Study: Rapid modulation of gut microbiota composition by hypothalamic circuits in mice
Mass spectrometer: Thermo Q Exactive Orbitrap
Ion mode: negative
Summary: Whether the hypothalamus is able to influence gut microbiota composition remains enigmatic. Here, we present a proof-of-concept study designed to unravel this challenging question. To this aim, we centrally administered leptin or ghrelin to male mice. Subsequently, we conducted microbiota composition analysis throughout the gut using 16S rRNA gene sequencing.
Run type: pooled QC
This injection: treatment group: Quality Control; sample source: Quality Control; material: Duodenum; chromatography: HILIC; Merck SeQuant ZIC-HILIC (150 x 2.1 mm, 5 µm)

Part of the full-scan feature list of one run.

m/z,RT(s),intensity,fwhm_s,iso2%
100.005,286,8.4e4,26,-
265.083,286,8.3e4,13,-
126.906,286,6.8e4,29,-
158.011,286,4.8e4,29,-
122.026,286,4.1e4,55,-
191.057,286,4.0e4,29,-
221.002,286,3.4e4,29,-
129.032,286,2.7e4,29,-
68.996,289,9.4e5,29,-
250.068,289,4.2e5,20,-
281.055,289,2.7e5,13,-
245.078,289,1.9e5,16,-
72.993,289,1.1e5,36,-
507.223,289,1.1e5,26,-
126.021,289,8.2e4,36,-
417.199,289,7.1e4,13,-
156.006,289,6.9e4,29,-
430.208,289,6.3e4,16,-
88.989,289,5.2e4,29,-
189.005,289,4.8e4,16,-
145.063,289,4.4e4,20,-
139.016,289,4.2e4,33,-
169.063,289,3.9e4,16,-
162.032,289,3.6e4,16,-
152.987,289,3.4e4,16,-
155.000,293,8.8e5,36,-
207.052,293,3.6e5,20,-
99.010,293,3.4e5,36,-
136.864,293,2.8e5,20,-
237.026,293,2.6e5,55,-
223.050,293,2.6e5,16,-
286.041,293,2.1e5,26,-
157.028,293,2.1e5,13,-
337.039,293,1.8e5,32,-
167.057,293,1.7e5,13,-
702.366,293,1.4e5,16,-
188.057,293,1.3e5,46,-
189.041,293,1.3e5,20,-
332.147,293,1.2e5,16,-
243.992,293,1.2e5,23,-
192.034,293,1.1e5,46,-
139.005,293,1.1e5,39,-
236.060,293,1.0e5,20,-
186.042,293,9.7e4,26,-
178.978,293,8.8e4,75,-
204.089,293,8.8e4,23,-
155.875,293,8.4e4,13,-
294.029,293,7.7e4,29,-
225.046,293,7.5e4,13,-
105.017,293,7.4e4,20,-
218.013,293,7.3e4,29,-
182.923,293,7.2e4,121,-
144.993,293,6.7e4,75,-
159.067,293,5.8e4,68,-
212.999,293,5.5e4,16,-
205.072,293,5.5e4,23,-
190.019,293,5.4e4,32,-
422.153,293,5.4e4,29,-
380.175,293,5.4e4,23,-
84.944,293,5.1e4,55,-
134.977,293,5.0e4,29,-
165.020,293,4.7e4,20,-
136.016,293,4.5e4,29,-
256.059,293,4.1e4,13,-
228.902,293,4.0e4,117,-
164.048,293,3.9e4,26,-
120.040,293,3.5e4,26,-
134.866,296,6.4e5,20,-
570.311,296,5.6e5,26,-
169.052,296,4.8e5,36,-
259.022,296,4.6e5,20,29
231.932,296,3.2e5,33,-
245.114,296,3.1e5,16,-
182.983,296,3.1e5,23,-
143.000,296,2.7e5,33,-
297.046,296,2.5e5,33,-
440.169,296,2.2e5,13,-
111.010,296,2.2e5,69,-
241.012,296,2.1e5,26,-
411.108,296,1.8e5,16,-
245.984,296,1.7e5,49,-
122.977,296,1.6e5,36,-
204.071,296,1.4e5,23,-
738.509,296,1.4e5,26,-
467.189,296,1.4e5,13,-
128.984,296,1.3e5,29,-
161.047,296,1.3e5,32,-
145.015,296,1.2e5,23,-
85.030,296,1.2e5,72,-
177.041,296,1.2e5,26,-
236.005,296,1.2e5,29,-
208.986,296,1.2e5,33,-
211.002,296,1.2e5,20,-
73.971,296,9.0e4,46,-
243.009,296,9.0e4,29,-
116.908,296,8.8e4,46,-
308.081,296,8.6e4,33,-
110.977,296,8.6e4,29,-
392.139,296,8.5e4,52,-
392.175,296,7.6e4,33,-
114.021,296,7.3e4,52,-
577.160,296,6.9e4,26,-
501.231,296,6.7e4,16,-
153.024,296,6.6e4,23,-
211.029,296,6.2e4,33,-
363.130,296,6.0e4,20,-
413.105,296,5.9e4,13,-
265.148,296,5.9e4,46,-
152.000,296,5.8e4,78,-
127.005,296,5.6e4,26,-
144.068,296,5.2e4,72,-
137.000,296,5.0e4,52,-
140.988,296,4.7e4,46,-
325.184,296,4.6e4,72,-
84.991,296,4.4e4,131,-
88.005,296,4.2e4,42,-
115.016,296,3.2e4,42,-
173.048,296,2.7e4,36,-
375.131,299,2.4e5,16,-
96.010,299,1.9e5,36,-
225.008,299,1.9e5,29,-
228.983,299,1.8e5,216,-
255.089,299,1.8e5,16,-
191.020,299,1.5e5,49,-
530.279,299,1.4e5,26,-
159.031,299,1.2e5,23,-
183.005,299,1.2e5,29,-
209.067,299,1.1e5,78,-
196.977,299,1.1e5,36,-
239.060,299,1.1e5,23,-
199.038,299,1.0e5,23,-
61.986,299,9.9e4,23,-
329.073,299,9.4e4,10,-
268.031,299,9.2e4,33,-
82.947,299,8.0e4,39,-
94.005,299,8.0e4,245,-
80.966,299,8.0e4,33,-
224.057,299,7.4e4,16,-
228.052,299,7.4e4,39,-
127.016,299,7.2e4,46,-
172.027,299,7.0e4,72,-
305.013,299,6.8e4,16,-
138.972,299,6.5e4,23,-
740.523,299,6.3e4,16,-
185.014,299,5.9e4,26,-
311.169,299,5.7e4,65,-
308.110,299,5.1e4,13,-
125.000,299,4.9e4,55,-
313.238,299,4.9e4,141,-
118.052,299,4.7e4,114,-
120.903,299,4.5e4,23,-
318.963,299,4.5e4,20,-
525.269,299,4.2e4,13,-
274.023,299,4.1e4,13,-
63.993,299,3.6e4,52,-
291.098,302,9.2e5,20,-
330.131,302,6.8e4,36,-
126.954,302,5.5e4,23,-
417.079,302,5.3e4,13,-
128.019,302,5.2e4,62,-
193.036,302,4.7e4,52,-
146.037,302,3.8e4,23,-
125.037,302,2.8e4,49,-
257.053,306,7.5e5,16,-
151.021,306,6.4e5,16,-
756.342,306,5.8e5,16,-
333.094,306,5.3e5,16,-
390.098,306,4.9e5,16,-
357.055,306,3.4e5,13,-
371.006,306,2.8e5,13,-
487.131,306,2.3e5,13,-
200.057,306,2.0e5,13,-
539.181,306,1.9e5,20,-
373.003,306,1.7e5,13,-
527.164,306,1.4e5,13,-
443.132,306,1.3e5,13,-
110.026,306,1.3e5,20,-
742.361,306,1.1e5,13,-
278.969,306,9.7e4,13,-
140.037,306,7.7e4,26,-
328.079,306,6.8e4,13,-
183.057,306,5.9e4,39,-
110.001,306,5.7e4,127,-
377.084,309,9.0e5,13,-
664.303,309,3.3e5,16,-
187.004,309,3.1e5,16,-
197.032,309,3.1e5,13,-
229.006,309,2.0e5,13,-
108.021,309,1.7e5,13,-
133.009,309,1.5e5,26,-
362.103,309,1.1e5,20,-
265.019,309,9.5e4,13,-
126.032,309,9.0e4,20,-
229.010,309,7.9e4,121,-
189.001,309,7.5e4,16,-
650.324,309,7.4e4,13,-
714.511,309,7.2e4,39,-
241.058,309,7.0e4,13,-
391.154,309,6.8e4,20,-
285.048,312,2.7e5,13,-
151.019,312,2.0e5,16,-
133.020,312,1.8e5,23,-
158.047,312,1.3e5,20,-
325.042,312,1.0e5,16,-
182.924,312,6.5e4,42,-
269.066,312,6.4e4,13,-
182.983,315,3.9e5,13,-
133.021,315,2.6e5,29,-
188.094,315,1.2e5,16,-
133.022,315,9.4e4,36,-
269.045,315,7.7e4,13,-
183.055,315,6.4e4,248,-
85.005,315,5.8e4,62,-
152.997,315,5.1e4,85,-
229.088,315,3.8e4,72,-
192.067,315,2.5e4,36,-
155.047,319,9.5e4,23,-
267.035,319,6.8e4,16,-
236.053,319,6.5e4,13,-
68.996,322,8.3e5,42,-
163.062,322,3.2e5,16,-
447.134,322,6.1e4,23,-
133.024,322,5.3e4,19,-
133.010,325,3.6e5,33,-
136.864,325,1.6e5,33,-
251.079,325,5.6e4,13,-
145.015,328,9.0e5,13,-
132.869,328,5.8e5,33,-
706.313,328,1.5e5,49,-
648.306,328,8.1e4,26,-
180.992,328,6.7e4,13,-
401.157,328,6.3e4,16,-
178.052,328,3.6e4,26,-
230.998,332,3.9e5,88,-
134.866,332,2.9e5,33,-
91.990,332,1.5e5,10,-
185.057,332,1.1e5,16,-
239.997,332,6.6e4,39,-
350.128,332,4.7e4,36,-
90.992,332,4.6e4,26,-
191.995,332,3.8e4,20,-
180.034,332,2.7e4,26,-
160.063,332,2.4e4,29,-
182.998,338,1.9e5,26,-
245.078,338,7.1e4,13,-
91.018,338,3.3e4,86,-
71.795,341,3.1e4,26,-
168.982,345,1.9e5,16,-
473.146,348,3.3e5,13,-
408.090,348,1.4e5,13,-
514.253,351,7.5e5,23,-
513.972,351,1.1e5,33,-
128.574,355,6.9e5,23,-
515.320,355,4.0e5,30,-
90.982,355,1.4e5,53,-
515.237,355,9.8e4,29,-
498.250,355,6.0e4,16,-
79.954,355,3.6e4,95,-
556.332,358,1.4e5,23,-
547.293,358,8.7e4,23,-
312.999,365,4.1e5,17,-
166.995,368,2.9e5,37,-
182.982,368,2.7e5,27,-
230.999,368,2.4e5,30,-
336.112,368,1.0e5,13,-
303.083,368,7.0e4,60,-
161.047,368,4.6e4,50,-
144.068,368,4.5e4,50,-
68.996,371,6.1e5,37,-
254.015,371,5.9e5,13,-
528.263,371,4.1e5,17,-
134.867,371,3.8e5,20,-
175.026,371,3.5e5,20,-
229.004,371,3.3e5,27,-
173.058,371,3.1e5,13,-
135.020,371,2.9e5,17,-
71.014,371,2.2e5,10,-
204.034,371,1.3e5,17,-
228.983,371,1.2e5,27,-
169.052,371,1.0e5,20,-
191.020,371,9.3e4,27,-
147.031,371,8.1e4,17,-
96.010,371,7.8e4,23,-
325.040,371,7.2e4,17,-
193.018,371,5.4e4,56,-
182.923,371,4.9e4,37,-
117.057,371,4.7e4,33,-
85.030,371,4.5e4,13,-
296.981,371,4.1e4,20,-
106.024,371,3.5e4,23,-
72.993,371,3.1e4,27,-
247.094,374,9.9e5,13,-
417.119,374,8.2e5,13,-
555.274,374,7.3e5,13,-
762.389,374,6.4e5,10,-
132.869,374,5.5e5,27,-
208.029,374,1.6e5,13,-
136.864,374,1.5e5,27,-
337.039,374,1.4e5,40,-
113.001,374,5.6e4,33,-
366.985,374,5.3e4,20,-
118.017,374,5.3e4,40,-
144.993,374,4.5e4,33,-
118.905,374,3.2e4,20,-
229.006,378,1.2e5,40,-
183.055,378,3.8e4,37,-
131.073,378,3.3e4,47,-
91.020,378,3.1e4,33,-
706.314,381,3.7e5,20,-
182.983,381,2.0e5,36,-
509.288,381,1.5e5,17,-
514.593,381,1.0e5,13,-
191.011,381,3.3e4,43,-
507.273,385,3.3e5,13,-
182.998,385,1.5e5,56,-
433.236,385,1.0e5,23,-
772.533,385,1.0e5,17,-
145.063,385,4.0e4,70,-
92.975,385,3.8e4,40,-
125.037,385,3.2e4,33,-
514.253,388,8.3e5,23,-
774.547,388,3.5e5,17,27
539.123,388,2.7e5,13,-
91.990,388,1.6e5,17,-
748.532,388,1.2e5,23,-
193.072,388,3.6e4,27,-
73.971,388,2.3e4,17,-
528.299,391,7.3e5,13,-
746.515,391,4.2e5,17,-
750.548,391,2.2e5,17,-
704.299,391,1.9e5,17,-
778.577,391,4.9e4,23,-
171.079,391,3.1e4,20,-
483.273,394,7.3e5,13,-
508.222,394,4.8e5,13,-
722.515,394,2.7e5,17,-
140.987,394,5.2e4,17,-
189.005,398,4.9e5,13,-
762.511,398,4.3e5,17,-
790.541,398,3.5e5,17,-
764.527,398,2.8e5,10,-
161.010,398,1.8e5,17,-
168.982,398,1.1e5,13,-
145.015,398,1.1e5,13,-
738.509,401,7.1e5,13,-
151.027,401,4.5e5,10,-
885.552,401,1.2e5,17,-
740.524,405,4.6e5,13,-
714.509,408,8.6e5,13,-
91.028,408,1.5e5,36,-
68.996,411,3.8e5,19,-
139.008,411,3.7e5,13,-
80.966,411,3.5e5,16,-
857.522,411,9.9e4,20,-
861.551,414,4.0e5,23,-
514.604,414,1.8e5,23,-
271.127,414,1.3e5,56,-
833.520,418,6.2e5,13,-
513.979,418,2.7e5,19,-
128.825,421,5.4e5,16,-
514.596,421,3.9e5,26,-
91.990,421,1.8e5,26,-
79.957,421,9.6e4,23,-
79.954,421,5.6e4,19,-
287.612,424,5.3e5,10,-
496.271,424,2.4e5,23,-
514.381,424,1.5e5,19,-
152.997,424,1.2e5,36,-
409.236,424,1.2e5,42,-
79.956,424,9.6e4,36,-
91.001,427,8.0e5,56,-
85.030,430,7.4e5,23,-
83.014,430,2.2e5,13,-
365.036,430,2.1e5,16,-
194.998,430,1.3e5,10,-
132.869,434,8.0e5,13,-
68.996,434,7.1e5,13,-
149.047,434,6.0e5,39,-
134.866,434,5.1e5,13,-
305.013,434,4.8e5,39,-
328.224,434,3.0e5,13,-
182.983,434,3.0e5,49,-
210.984,434,2.9e5,62,-
320.960,434,2.7e5,13,-
66.010,434,2.6e5,56,-
182.998,434,2.2e5,66,-
133.020,434,1.8e5,33,-
184.994,434,1.4e5,72,-
171.079,434,9.1e4,13,-
192.024,434,9.0e4,42,-
162.984,434,7.3e4,33,-
126.021,434,6.6e4,33,-
125.037,434,6.2e4,62,-
128.934,437,7.2e5,59,-
86.000,437,7.1e5,59,-
187.039,437,5.5e5,10,-
834.529,437,3.1e5,13,-
168.015,437,3.1e5,13,-
541.264,437,2.7e5,10,-
180.814,437,2.7e5,10,-
